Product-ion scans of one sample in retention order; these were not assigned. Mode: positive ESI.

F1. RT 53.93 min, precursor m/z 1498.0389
strong (>30%): 735.612 736.622 748.590 749.574 750.662 761.644 762.603
medium (5-30%): 364.233 365.293 385.361 386.312 608.571 734.639 737.672 760.612 763.730 776.694 971.941 972.867
weak (<5%): 731.631 764.594 775.734 918.771 920.765 945.776 946.656 970.844 1439.216

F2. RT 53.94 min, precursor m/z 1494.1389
strong (>30%): 734.628 760.626
medium (5-30%): 731.790 732.667 733.905 748.673 761.636 762.641 774.747 917.615 943.731 944.696 945.718 1435.068
weak (<5%): 735.628 758.754 759.649 845.745

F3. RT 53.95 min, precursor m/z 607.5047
strong (>30%): 279.265
medium (5-30%): 149.168 159.191 161.133 169.113 187.118 208.988 213.120 239.136 281.168 287.199 293.090 365.319 424.335 461.297 497.442
weak (<5%): 173.138 267.288 277.106 309.218 369.074 403.384

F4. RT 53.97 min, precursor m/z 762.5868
strong (>30%): 184.013 184.979
medium (5-30%): 186.003
weak (<5%): 524.398

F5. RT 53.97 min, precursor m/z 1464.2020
strong (>30%): 731.609 732.683 914.846 915.681 916.804
medium (5-30%): 733.697 748.818 834.861 836.820 855.682 897.689 917.745
weak (<5%): 714.691 734.652 746.731

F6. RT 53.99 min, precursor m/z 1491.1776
strong (>30%): 731.394 760.685 943.688
medium (5-30%): 732.031 756.918 944.761
weak (<5%): 745.784 757.795 914.595

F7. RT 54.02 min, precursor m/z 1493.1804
strong (>30%): 731.662 732.637 760.588 761.604 943.634 944.657
medium (5-30%): 733.549 762.601 774.585 775.680 945.775
weak (<5%): 713.752 714.654 734.508 746.880 748.727 750.920 776.745 863.729 864.711 865.755 885.115 885.977 914.606 915.718 1433.142 1434.286

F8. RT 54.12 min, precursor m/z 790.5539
strong (>30%): 605.568 649.643 731.755
medium (5-30%): 479.455 505.290 508.278 606.443 610.596 666.762 692.502
weak (<5%): 604.948 612.558

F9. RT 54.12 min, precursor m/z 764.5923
strong (>30%): 184.073 185.077 186.077
medium (5-30%): 187.081
weak (<5%): 125.000 127.004 188.082

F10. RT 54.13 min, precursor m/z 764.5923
strong (>30%): 184.014 185.081 186.036
medium (5-30%): 187.086 623.566 721.594
weak (<5%): 168.083 393.482 508.289 526.443 577.536 584.699 627.632 637.051 667.658 746.643

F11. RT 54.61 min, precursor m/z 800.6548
strong (>30%): 184.073
medium (5-30%): 185.076 186.077 198.088
weak (<5%): 100.050 125.000 130.934 144.969 184.802 214.028 280.894 305.114 351.731 414.346 425.437 437.331 438.267 553.962 777.127

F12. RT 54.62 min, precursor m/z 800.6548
strong (>30%): 782.789
medium (5-30%): 184.003 198.075 620.794 677.536 741.503 742.797 757.717
weak (<5%): 783.420

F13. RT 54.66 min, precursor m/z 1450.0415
strong (>30%): 724.530 725.503 726.497
medium (5-30%): 361.283 362.290 364.253 365.305 583.513 584.702 947.046 947.834 948.915
weak (<5%): 363.384 366.129 484.314 485.318 486.406 585.672 707.652 708.485 727.100 1309.113

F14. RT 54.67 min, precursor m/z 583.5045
strong (>30%): 211.225 227.207 279.209 279.995 423.467 491.470 509.522
medium (5-30%): 128.099 137.096 161.033 183.011 189.123 192.152 215.048 219.158 269.197 283.178 285.192 338.346 367.215 397.344 419.330 437.484 439.299 453.215 463.734 565.456 567.761

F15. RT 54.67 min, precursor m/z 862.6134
strong (>30%): 183.990
medium (5-30%): 185.052 186.174 651.635 655.514 677.661 775.630
weak (<5%): 235.178 247.278 504.373 533.642 551.066 552.422 620.767 656.984 679.467 764.794 782.435 802.421 803.530

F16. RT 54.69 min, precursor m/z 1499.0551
strong (>30%): 763.717 776.725 919.895 1483.000
medium (5-30%): 733.462 735.758 736.416 737.052 737.853 738.730 761.681 762.783 764.619 777.677 778.723 782.900 847.329
weak (<5%): 752.425

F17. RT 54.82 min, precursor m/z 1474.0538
strong (>30%): 364.350 724.608 725.536 750.655 751.696 973.074 973.932
medium (5-30%): 362.376 365.369 388.395 390.164 391.427 484.528 485.153 509.409 510.192 583.530 609.610 610.631 613.688 633.569 674.750 732.711 775.569 782.752 784.607 787.326 1413.189

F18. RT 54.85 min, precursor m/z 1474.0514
strong (>30%): 724.496 750.618 972.746
medium (5-30%): 361.289 364.257 387.281 390.231 583.603 609.622 749.534 782.684
weak (<5%): 484.336 599.538 706.541 725.525 732.655 748.537 751.306 897.863 946.834 1333.165

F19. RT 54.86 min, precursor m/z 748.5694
strong (>30%): 183.983 625.493
medium (5-30%): 364.241 607.421 704.622 705.504 730.574
weak (<5%): 184.995 266.260 365.016 385.253 387.312 444.267 496.458 508.534 603.554 623.491 692.302

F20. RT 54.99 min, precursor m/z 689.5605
strong (>30%): 349.356 548.349

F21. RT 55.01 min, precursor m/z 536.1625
strong (>30%): 149.044 281.050 299.061 415.035
medium (5-30%): 147.065 167.055 221.084 223.063 225.042 239.094 326.965 341.017 344.975 359.027
weak (<5%): 283.029 297.081 355.069 399.005 503.106

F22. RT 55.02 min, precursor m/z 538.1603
strong (>30%): 149.045 281.051 282.051 283.048 299.061 300.062 301.058 346.973 417.034
medium (5-30%): 147.065 150.044 151.041 167.055 221.084 223.065 225.045 239.095 328.963 341.018 343.015 344.975 345.976 359.027 361.025 415.035 416.036
weak (<5%): 169.051 360.029

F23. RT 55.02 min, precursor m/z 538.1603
strong (>30%): 505.103 521.123
medium (5-30%): 281.039 283.004
weak (<5%): 282.023 504.206 520.288 521.747

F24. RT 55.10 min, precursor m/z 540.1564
strong (>30%): 149.045 151.041 283.048 285.045 299.061 301.058 302.059 303.056 419.032
medium (5-30%): 150.043 167.055 169.052 221.084 223.079 225.060 281.050 282.051 284.048 300.062 343.015 345.013 346.973 347.972 348.971 361.025 363.022 417.034 418.034

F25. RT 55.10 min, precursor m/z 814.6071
strong (>30%): 184.073 185.077 186.077
medium (5-30%): 187.081
weak (<5%): 104.107 125.000 127.004 188.082

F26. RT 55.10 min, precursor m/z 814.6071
strong (>30%): 183.975 185.033 185.996
medium (5-30%): 187.125 673.508
weak (<5%): 525.214 526.456 527.306 528.913 529.540 546.451 551.715 606.697 629.462 716.702 728.463 784.616

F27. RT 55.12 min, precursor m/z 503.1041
strong (>30%): 149.044 281.050 299.061 344.975
medium (5-30%): 147.065 167.055 221.084 239.094 326.964 341.016 359.027 415.035
weak (<5%): 225.042 283.030 324.986 399.005

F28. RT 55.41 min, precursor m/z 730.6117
strong (>30%): 184.073 266.284
medium (5-30%): 185.077 264.269 265.271 589.522
weak (<5%): 90.125 97.101 102.037 186.174 243.745 324.302 337.277 339.285 427.033 460.555 489.796 546.288 577.496 586.691 652.520 659.195

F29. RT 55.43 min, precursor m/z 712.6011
strong (>30%): 264.268 265.272
medium (5-30%): 252.268 253.272 266.275 282.279 283.282
weak (<5%): 95.085 109.101 121.101 254.275 267.288 284.286 285.298 532.539 533.548 534.551

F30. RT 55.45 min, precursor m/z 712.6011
strong (>30%): 264.330 373.053 445.429 519.658 520.768 531.391 532.706 550.605
medium (5-30%): 284.314 429.434 518.751 530.515 633.453

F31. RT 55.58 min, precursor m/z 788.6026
strong (>30%): 183.950
medium (5-30%): 185.094 288.169 395.435 504.383 521.212 651.958 690.740
weak (<5%): 179.961

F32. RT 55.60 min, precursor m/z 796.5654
strong (>30%): 655.565
medium (5-30%): 184.021 627.687 653.666 654.602 656.202
weak (<5%): 467.527 508.460 652.784 737.641 753.552

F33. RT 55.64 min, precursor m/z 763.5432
strong (>30%): 184.073
medium (5-30%): 185.076 186.077 280.298 281.302 385.273 386.276
weak (<5%): 91.054 93.070 95.085 105.070 107.085 117.070 119.085 121.101 124.999 131.085 133.101 143.084 187.081 290.024 378.276 379.277 457.941 491.576 652.523 715.828 739.949

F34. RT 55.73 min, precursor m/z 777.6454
strong (>30%): 184.044 637.743
medium (5-30%): 185.130 314.248 438.272 463.363 494.296 760.809
weak (<5%): 186.085 636.623

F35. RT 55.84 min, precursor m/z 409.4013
strong (>30%): 355.341
medium (5-30%): 335.326
weak (<5%): 95.066 125.096 177.144 179.229 181.123 227.195 241.260 317.274 319.180 337.376 356.422

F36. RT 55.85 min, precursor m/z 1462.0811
strong (>30%): 184.073 577.518 603.534
medium (5-30%): 95.085 137.056 265.252 368.182 416.213 510.879 632.968 772.035 880.906 1268.672 1297.296
weak (<5%): 308.267 551.643

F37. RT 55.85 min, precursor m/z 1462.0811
strong (>30%): 577.573 603.521 718.558 744.654
medium (5-30%): 732.811
weak (<5%): 462.363 578.604 720.949 743.521 745.370 758.431 1321.122 1403.088 1444.154

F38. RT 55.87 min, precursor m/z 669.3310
strong (>30%): 295.201 652.168
medium (5-30%): 283.292 296.184 311.293 329.213
weak (<5%): 284.186 340.058 437.128 650.463 665.971

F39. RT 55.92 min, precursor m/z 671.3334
strong (>30%): 295.300 654.274
medium (5-30%): 277.257 297.313 339.939 341.020 341.990 653.327
weak (<5%): 151.026 278.260 314.267

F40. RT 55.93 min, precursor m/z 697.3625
strong (>30%): 452.394 596.672 599.556 679.555
medium (5-30%): 224.935 305.377 310.154 311.221 325.153 331.156 340.156 378.408 413.277 444.684 469.366 475.035 476.113 492.563 521.548 522.564 551.374 568.624 573.530 597.631 634.746 661.646 678.642 680.376

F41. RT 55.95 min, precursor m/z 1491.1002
strong (>30%): 603.612 604.536 605.534 744.516 745.537 746.532 747.562
medium (5-30%): 606.576
weak (<5%): 340.195 607.412 718.634 721.693 722.634 770.627 774.732 1199.851 1303.077 1350.130 1355.106

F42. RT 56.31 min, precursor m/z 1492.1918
strong (>30%): 746.610
medium (5-30%): 747.599 760.657 929.658
weak (<5%): 748.622 761.645 831.714 930.656 1433.195 1434.150

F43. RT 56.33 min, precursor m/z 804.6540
strong (>30%): 624.560 642.715
medium (5-30%): 447.340 566.219 626.578
weak (<5%): 175.104 273.173 308.128 415.272 495.539 518.703 640.610 643.592 786.717

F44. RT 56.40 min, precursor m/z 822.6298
strong (>30%): 183.957
medium (5-30%): 185.045 642.756 660.772 681.820 763.647
weak (<5%): 186.077 290.356 308.296 341.334 412.682 508.351 630.438 694.526 726.651 742.867 767.457 781.363 804.655

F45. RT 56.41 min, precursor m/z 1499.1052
strong (>30%): 748.514 749.399 753.850 768.724
medium (5-30%): 587.734 604.656 605.527 628.853 650.612 651.480 729.423 730.945 750.561 751.543 755.691 763.703 766.639 792.169 793.553 875.964 935.712 1130.898 1340.881 1438.090 1439.214 1454.724
weak (<5%): 735.392 936.716

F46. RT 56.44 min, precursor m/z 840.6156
strong (>30%): 183.980 655.577
medium (5-30%): 185.020 186.048
weak (<5%): 496.404 497.436 548.372 584.339 601.316 602.472 653.650 656.459 657.559 678.946 699.524 717.640 742.808 753.395 777.693 781.676 822.617

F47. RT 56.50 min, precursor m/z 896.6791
strong (>30%): 270.137 573.337 729.128 782.858 819.651 881.390 892.213
medium (5-30%): 187.112 341.298 457.432 472.393 538.866 592.433 605.559 613.274 623.612 629.436 640.677 780.604 836.335 849.591 853.011 853.992 878.866

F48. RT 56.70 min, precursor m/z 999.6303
strong (>30%): 330.065 373.107
medium (5-30%): 220.088 232.088 275.130 293.141
weak (<5%): 91.054 95.085 105.070 109.101 119.085 152.026 154.026 163.030 184.112 196.111 197.119 250.099 261.099 312.054 341.304 355.096 627.534

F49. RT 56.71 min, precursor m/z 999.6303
strong (>30%): 330.027 373.090
medium (5-30%): 374.122 956.717
weak (<5%): 232.044 293.257 627.625 651.720 715.421 957.678

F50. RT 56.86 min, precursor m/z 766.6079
strong (>30%): 184.073 185.077 186.077
medium (5-30%): 187.081
weak (<5%): 125.000 127.004 188.082

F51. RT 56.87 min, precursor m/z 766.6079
strong (>30%): 184.051 185.078 186.009
medium (5-30%): 187.092 264.062 422.456 574.553 586.636 587.750 625.636 668.589 732.595
weak (<5%): 188.093 484.373 499.435 626.544 643.582 748.782

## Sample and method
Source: Mus musculus
MS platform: LTQ Orbitrap Velos
Treatment: wild-type West Nile virus
Method: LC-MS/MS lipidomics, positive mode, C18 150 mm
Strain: C57BL/6J
Extract: MPLEx chloroform/methanol, lipid phase
Material: brain cortex
Time: 6 days
Dataset: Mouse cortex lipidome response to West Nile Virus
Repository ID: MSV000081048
